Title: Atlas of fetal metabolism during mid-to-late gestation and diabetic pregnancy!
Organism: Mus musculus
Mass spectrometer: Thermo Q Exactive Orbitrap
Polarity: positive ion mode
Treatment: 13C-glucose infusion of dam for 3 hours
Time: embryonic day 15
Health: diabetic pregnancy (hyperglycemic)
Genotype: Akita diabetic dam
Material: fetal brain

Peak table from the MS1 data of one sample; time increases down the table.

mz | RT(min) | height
699.6665 | 18.97 | 8.1e3
194.8763 | 19.03 | 2.7e4
250.0924 | 19.03 | 1.5e4
159.9582 | 19.03 | 1.1e4
702.6683 | 19.03 | 9.5e3
846.6157 | 19.03 | 9.4e3
611.7010 | 19.03 | 9.4e3
610.7012 | 19.03 | 8.9e3
600.7099 | 19.03 | 8.4e3
962.5442 | 19.03 | 7.8e3
153.9573 | 19.09 | 2.2e4
350.0058 | 19.09 | 1.1e4
250.0365 | 19.09 | 1.1e4
249.9458 | 19.09 | 1.0e4
591.7236 | 19.09 | 7.9e3
703.6687 | 19.09 | 7.9e3
668.6657 | 19.09 | 7.8e3
514.6973 | 19.09 | 7.7e3
803.6250 | 19.09 | 6.6e3
780.6089 | 19.09 | 6.6e3
619.6880 | 19.14 | 9.0e3
133.9791 | 19.14 | 8.0e3
200.9207 | 19.14 | 7.1e3
212.0523 | 19.21 | 9.2e3
128.1068 | 19.32 | 5.6e3
447.3450 | 19.32 | 4.6e3
184.1328 | 19.32 | 4.4e3
212.1348 | 19.38 | 1.0e4
633.7143 | 19.38 | 5.0e3
129.0656 | 19.38 | 4.8e3
212.0150 | 19.44 | 2.2e4
212.1789 | 19.49 | 2.7e4
418.7544 | 19.49 | 1.1e4
118.0522 | 19.49 | 6.7e3
142.1222 | 19.49 | 4.9e3
174.1485 | 19.49 | 4.3e3
336.8091 | 19.55 | 1.7e4
536.6665 | 19.55 | 6.7e3
101.0711 | 19.55 | 5.1e3
300.2004 | 19.55 | 4.3e3
234.8644 | 19.61 | 2.1e4
290.8310 | 19.61 | 1.4e4
332.7875 | 19.61 | 1.3e4
454.7224 | 19.61 | 8.8e3
139.1113 | 19.61 | 4.7e3
254.8640 | 19.66 | 2.5e4
118.1202 | 19.66 | 7.6e3
374.7741 | 19.66 | 6.0e3
292.8291 | 19.66 | 5.4e3
118.0819 | 19.66 | 4.0e3
250.8425 | 19.72 | 2.2e4
332.8407 | 19.72 | 1.2e4
372.7767 | 19.72 | 1.1e4
250.8959 | 19.72 | 1.0e4
520.6922 | 19.72 | 7.0e3
256.8619 | 19.72 | 5.6e3
402.7807 | 19.72 | 5.5e3
252.8403 | 19.72 | 5.3e3
342.1686 | 19.72 | 5.1e3
376.8009 | 19.72 | 4.8e3
189.1480 | 19.72 | 4.3e3
150.0263 | 19.72 | 4.0e3
152.9197 | 19.77 | 2.6e4
320.8355 | 19.77 | 1.4e4
438.7487 | 19.77 | 9.3e3
212.1147 | 19.77 | 8.9e3
236.8626 | 19.77 | 8.5e3
294.8848 | 19.77 | 6.2e3
212.9112 | 19.77 | 5.9e3
440.7456 | 19.77 | 4.8e3
238.8903 | 19.83 | 1.9e4
274.8574 | 19.83 | 1.6e4
316.8140 | 19.83 | 1.4e4
356.8026 | 19.83 | 1.2e4
212.8513 | 19.83 | 1.0e4
410.8178 | 19.83 | 1.0e4
212.0727 | 19.83 | 8.4e3
422.7744 | 19.83 | 7.3e3
235.9023 | 19.83 | 6.2e3
282.8799 | 19.83 | 5.5e3
346.8365 | 19.83 | 5.0e3
370.2320 | 19.83 | 4.5e3
218.8909 | 19.89 | 2.8e4
196.8777 | 19.89 | 8.8e3
220.8889 | 19.89 | 8.3e3
316.8671 | 19.89 | 8.2e3
428.8207 | 19.89 | 8.1e3
372.8621 | 19.89 | 7.6e3
244.9244 | 19.89 | 6.2e3
266.8646 | 19.94 | 2.3e4
234.8690 | 19.94 | 2.3e4
156.9450 | 19.94 | 2.1e4
211.9565 | 19.94 | 1.5e4
258.8833 | 19.94 | 1.4e4
394.8444 | 19.94 | 1.3e4
300.8404 | 19.94 | 1.2e4
222.9166 | 19.94 | 1.1e4
328.8644 | 19.94 | 1.1e4
235.9561 | 19.94 | 9.8e3
212.9403 | 19.94 | 8.5e3
328.8729 | 19.94 | 7.5e3
228.0059 | 19.94 | 7.0e3
200.9347 | 19.94 | 6.7e3
322.9015 | 19.94 | 5.7e3
350.8465 | 19.94 | 5.4e3
406.8499 | 19.94 | 5.1e3
135.0801 | 19.94 | 5.0e3
288.1946 | 19.94 | 4.5e3
180.1014 | 19.94 | 4.3e3
142.0261 | 20.01 | 3.3e4
136.9459 | 20.01 | 2.0e4
289.9329 | 20.01 | 1.8e4
272.0319 | 20.01 | 1.8e4
219.9288 | 20.01 | 1.2e4
234.9218 | 20.01 | 1.2e4
158.9215 | 20.01 | 1.1e4
180.9036 | 20.01 | 9.4e3
454.8113 | 20.01 | 7.5e3
218.0416 | 20.01 | 6.7e3
152.9233 | 20.01 | 4.9e3
186.0448 | 20.01 | 4.7e3
228.9093 | 20.01 | 4.5e3
209.0682 | 20.06 | 8.2e4
184.9195 | 20.06 | 5.0e4
202.9173 | 20.06 | 3.0e4
218.8950 | 20.06 | 2.6e4
178.9024 | 20.06 | 2.2e4
312.8988 | 20.06 | 1.3e4
356.8884 | 20.06 | 1.3e4
242.9095 | 20.06 | 1.2e4
290.9169 | 20.06 | 1.1e4
390.8756 | 20.06 | 1.1e4
378.8722 | 20.06 | 1.0e4
284.8663 | 20.06 | 1.0e4
367.9099 | 20.06 | 9.6e3
278.9112 | 20.06 | 7.3e3
308.8810 | 20.06 | 7.1e3
312.8904 | 20.06 | 6.5e3
204.9149 | 20.06 | 5.9e3
394.8731 | 20.06 | 4.4e3
266.9062 | 20.06 | 4.1e3
212.0629 | 20.12 | 4.7e4
250.8907 | 20.12 | 1.2e4
438.8374 | 20.12 | 1.2e4
300.2005 | 20.12 | 4.9e3
313.9326 | 20.12 | 4.6e3
434.8661 | 20.19 | 1.1e4
212.1174 | 20.19 | 7.3e3
146.1172 | 20.19 | 5.4e3
212.1303 | 20.24 | 5.0e4
274.9352 | 20.24 | 5.2e3
142.1223 | 20.24 | 5.0e3
180.9636 | 20.30 | 5.0e3
169.0855 | 20.30 | 4.1e3
112.0506 | 20.36 | 4.2e3
212.0119 | 20.42 | 5.2e4
142.9477 | 20.42 | 1.9e4
321.9115 | 20.42 | 6.3e3
168.9455 | 20.48 | 4.5e4
296.9249 | 20.48 | 2.5e4
362.8964 | 20.48 | 8.9e3
171.0533 | 20.48 | 3.9e3
406.8859 | 20.53 | 8.2e3
198.9611 | 20.53 | 6.0e3
280.9826 | 20.53 | 5.4e3
292.9070 | 20.53 | 5.3e3
212.1409 | 20.59 | 8.3e3
133.0968 | 20.59 | 5.4e3
220.9244 | 20.59 | 4.8e3
112.0757 | 20.59 | 4.1e3
240.9175 | 20.59 | 3.9e3
212.1245 | 20.65 | 2.9e4
140.9711 | 20.65 | 2.1e4
162.0701 | 20.65 | 1.6e4
422.8624 | 20.65 | 1.1e4
184.9608 | 20.65 | 7.4e3
458.8837 | 20.65 | 5.8e3
316.9899 | 20.65 | 5.1e3
423.1812 | 20.65 | 4.8e3
253.1464 | 20.65 | 4.5e3
218.9479 | 20.71 | 1.9e4
164.9295 | 20.71 | 1.2e4
144.0426 | 20.71 | 6.3e3
200.1276 | 20.71 | 5.1e3
224.0751 | 20.71 | 3.9e3
294.0240 | 20.77 | 9.1e3
102.0131 | 20.77 | 8.9e3
164.0242 | 20.77 | 6.0e3
275.9558 | 20.77 | 5.2e3
161.0496 | 20.77 | 4.1e3
212.1048 | 20.82 | 4.7e4
120.0235 | 20.82 | 1.6e4
257.9665 | 20.82 | 6.8e3
212.1757 | 20.88 | 5.9e4
216.0473 | 20.88 | 1.4e4
84.0811 | 20.88 | 4.9e3
142.0052 | 20.94 | 2.4e4
300.9220 | 20.94 | 1.2e4
240.0472 | 20.94 | 7.1e3
217.9491 | 20.94 | 6.5e3
299.9551 | 20.94 | 6.0e3
104.0824 | 20.94 | 4.8e3
260.9423 | 20.94 | 4.5e3
271.2257 | 20.94 | 3.9e3
145.0184 | 21.00 | 2.4e4
215.9728 | 21.00 | 1.3e4
165.0701 | 21.00 | 6.7e3
335.9055 | 21.00 | 5.1e3
119.0395 | 21.06 | 1.3e5
212.0592 | 21.06 | 7.1e4
340.9143 | 21.06 | 1.9e4
212.0732 | 21.06 | 1.3e4
104.0592 | 21.06 | 5.2e3
143.0481 | 21.12 | 6.9e3
118.0522 | 21.12 | 5.9e3
213.0151 | 21.12 | 5.1e3
215.0756 | 21.12 | 4.7e3
198.0161 | 21.12 | 4.4e3
352.9198 | 21.12 | 4.0e3
171.0879 | 21.17 | 6.2e3
169.0466 | 21.17 | 4.9e3
217.0062 | 21.17 | 4.8e3
100.0394 | 21.17 | 3.9e3
198.0004 | 21.23 | 3.3e4
196.9663 | 21.23 | 1.2e4
228.9500 | 21.23 | 9.9e3
384.9038 | 21.23 | 8.0e3
245.0191 | 21.23 | 6.8e3
250.9324 | 21.23 | 5.2e3
104.0989 | 21.23 | 4.1e3
169.0854 | 21.23 | 4.0e3
250.9933 | 21.29 | 3.7e4
195.9823 | 21.29 | 3.6e4
163.0289 | 21.29 | 2.6e4
212.0741 | 21.29 | 1.3e4
212.0685 | 21.29 | 9.3e3
203.0058 | 21.29 | 6.9e3
188.0238 | 21.29 | 6.4e3
113.0710 | 21.29 | 5.1e3
223.9792 | 21.29 | 5.1e3
421.3199 | 21.29 | 4.4e3
253.1464 | 21.29 | 4.4e3
201.9723 | 21.29 | 4.3e3
342.2009 | 21.29 | 4.0e3
274.9583 | 21.35 | 8.7e3
360.9009 | 21.35 | 5.5e3
171.1720 | 21.35 | 4.9e3
186.0449 | 21.35 | 4.2e3
124.0435 | 21.35 | 4.0e3
239.0131 | 21.35 | 3.9e3
212.1358 | 21.40 | 2.0e4
536.8612 | 21.40 | 5.0e3
251.9772 | 21.46 | 2.3e4
418.8915 | 21.46 | 2.1e4
269.0035 | 21.46 | 1.7e4
124.0037 | 21.46 | 5.7e3
190.1434 | 21.46 | 5.4e3
200.1639 | 21.46 | 5.2e3
104.0426 | 21.46 | 4.5e3
297.9589 | 21.52 | 3.0e4
199.9954 | 21.52 | 1.7e4
168.0433 | 21.52 | 1.2e4
180.0023 | 21.52 | 7.8e3
259.9618 | 21.52 | 5.7e3
273.9590 | 21.57 | 6.2e4
212.0148 | 21.57 | 4.2e4
374.9019 | 21.57 | 2.7e4
437.8969 | 21.57 | 6.8e3
180.0860 | 21.57 | 6.1e3
296.9167 | 21.57 | 5.0e3
299.3042 | 21.57 | 4.9e3
335.9056 | 21.57 | 4.7e3
239.9312 | 21.57 | 4.4e3
197.0163 | 21.63 | 8.1e4
274.9929 | 21.63 | 2.8e4
155.9897 | 21.63 | 7.3e3
437.9231 | 21.63 | 6.9e3
196.1172 | 21.63 | 5.8e3
213.0637 | 21.63 | 4.8e3
143.0698 | 21.63 | 4.7e3
199.0138 | 21.63 | 4.6e3
200.9502 | 21.63 | 4.4e3
232.1173 | 21.63 | 4.2e3
260.9423 | 21.63 | 4.1e3
314.0481 | 21.63 | 4.0e3
274.9429 | 21.69 | 2.0e4
174.0129 | 21.69 | 7.7e3
219.9705 | 21.69 | 6.5e3
538.8373 | 21.69 | 6.3e3
223.9535 | 21.69 | 5.2e3
186.0449 | 21.69 | 4.7e3
113.0597 | 21.69 | 4.2e3
219.9821 | 21.74 | 3.4e4
82.0141 | 21.74 | 5.5e3
201.1230 | 21.74 | 4.8e3
171.0529 | 21.74 | 4.6e3
154.0858 | 21.74 | 4.5e3
199.9794 | 21.80 | 1.0e4
117.0909 | 21.80 | 4.5e3
133.0968 | 21.80 | 4.1e3
212.0529 | 21.86 | 1.7e4
247.9821 | 21.86 | 1.2e4
206.9431 | 21.86 | 7.2e3
450.0088 | 21.86 | 7.1e3
275.9771 | 21.86 | 5.2e3
447.3448 | 21.86 | 4.5e3
279.0921 | 21.86 | 4.1e3
164.0664 | 21.92 | 1.2e5
212.1303 | 21.92 | 5.2e4
180.0439 | 21.92 | 2.8e4
337.9392 | 21.92 | 7.8e3
218.9836 | 21.92 | 6.1e3
306.9272 | 21.92 | 6.1e3
282.9240 | 21.92 | 6.0e3
281.9694 | 21.92 | 5.4e3
342.2010 | 21.92 | 4.7e3
135.0801 | 21.92 | 4.7e3
186.0356 | 21.92 | 4.2e3
250.9324 | 21.92 | 4.1e3
101.0711 | 21.92 | 3.8e3
212.0621 | 21.97 | 6.2e4
212.1249 | 21.97 | 3.8e4
233.9668 | 21.97 | 1.8e4
359.9205 | 21.97 | 9.1e3
223.0498 | 21.97 | 6.1e3
278.9269 | 21.97 | 5.3e3
112.0757 | 21.97 | 5.3e3
187.1072 | 21.97 | 4.7e3
96.0238 | 21.97 | 4.4e3
150.0262 | 21.97 | 4.0e3
161.0497 | 21.97 | 3.9e3
212.1772 | 22.03 | 5.8e4
178.9681 | 22.03 | 1.3e4
277.9564 | 22.03 | 1.2e4
173.0164 | 22.08 | 2.9e4
174.0004 | 22.08 | 2.7e4
139.0290 | 22.08 | 1.4e4
125.0377 | 22.08 | 1.2e4
138.0701 | 22.08 | 7.3e3
200.9315 | 22.08 | 7.1e3
304.9860 | 22.08 | 4.5e3
260.9422 | 22.08 | 4.4e3
341.9366 | 22.08 | 4.4e3
445.0534 | 22.08 | 4.4e3
384.2192 | 22.08 | 4.0e3
212.0569 | 22.15 | 3.2e4
156.0022 | 22.15 | 1.1e4
325.9593 | 22.15 | 6.9e3
162.0448 | 22.20 | 1.5e4
157.0280 | 22.20 | 1.3e4
222.9456 | 22.20 | 8.4e3
262.9371 | 22.20 | 7.0e3
118.0055 | 22.20 | 6.1e3
191.0269 | 22.20 | 4.9e3
212.1028 | 22.26 | 4.8e4
121.0187 | 22.26 | 3.1e4
260.9966 | 22.26 | 8.9e3
251.9926 | 22.26 | 4.3e3
258.9277 | 22.26 | 4.0e3
195.9766 | 22.32 | 1.5e4
95.0398 | 22.32 | 1.2e4
403.9362 | 22.32 | 8.3e3
419.9135 | 22.32 | 6.8e3
375.9238 | 22.32 | 6.1e3
159.0072 | 22.38 | 6.9e3
347.9801 | 22.38 | 5.5e3
171.0527 | 22.38 | 3.8e3
166.0457 | 22.43 | 7.9e4
124.0966 | 22.43 | 2.5e4
282.9719 | 22.43 | 1.2e4
143.0299 | 22.43 | 7.4e3
203.9930 | 22.43 | 6.6e3
183.0974 | 22.43 | 5.9e3
271.0893 | 22.43 | 5.4e3
205.1178 | 22.43 | 4.7e3
173.1280 | 22.49 | 1.3e4
140.0208 | 22.49 | 6.2e3
224.0749 | 22.49 | 5.2e3
122.9697 | 22.49 | 5.1e3
121.9729 | 22.49 | 4.6e3
112.0506 | 22.49 | 4.3e3
182.0231 | 22.54 | 6.4e4
140.9967 | 22.54 | 1.8e4
198.0965 | 22.54 | 1.4e4
212.0747 | 22.54 | 1.2e4
261.9450 | 22.54 | 8.0e3
100.0245 | 22.54 | 6.1e3
125.0192 | 22.54 | 5.2e3
288.1946 | 22.54 | 4.7e3
352.9196 | 22.54 | 4.4e3
161.9983 | 22.54 | 4.2e3
175.1072 | 22.54 | 4.1e3
141.0505 | 22.60 | 4.5e4
97.9915 | 22.60 | 3.9e4
212.1390 | 22.60 | 1.3e4
197.0084 | 22.60 | 1.2e4
116.0019 | 22.60 | 5.9e3
284.9869 | 22.60 | 4.1e3
139.0175 | 22.66 | 1.3e5
186.9435 | 22.66 | 4.7e4
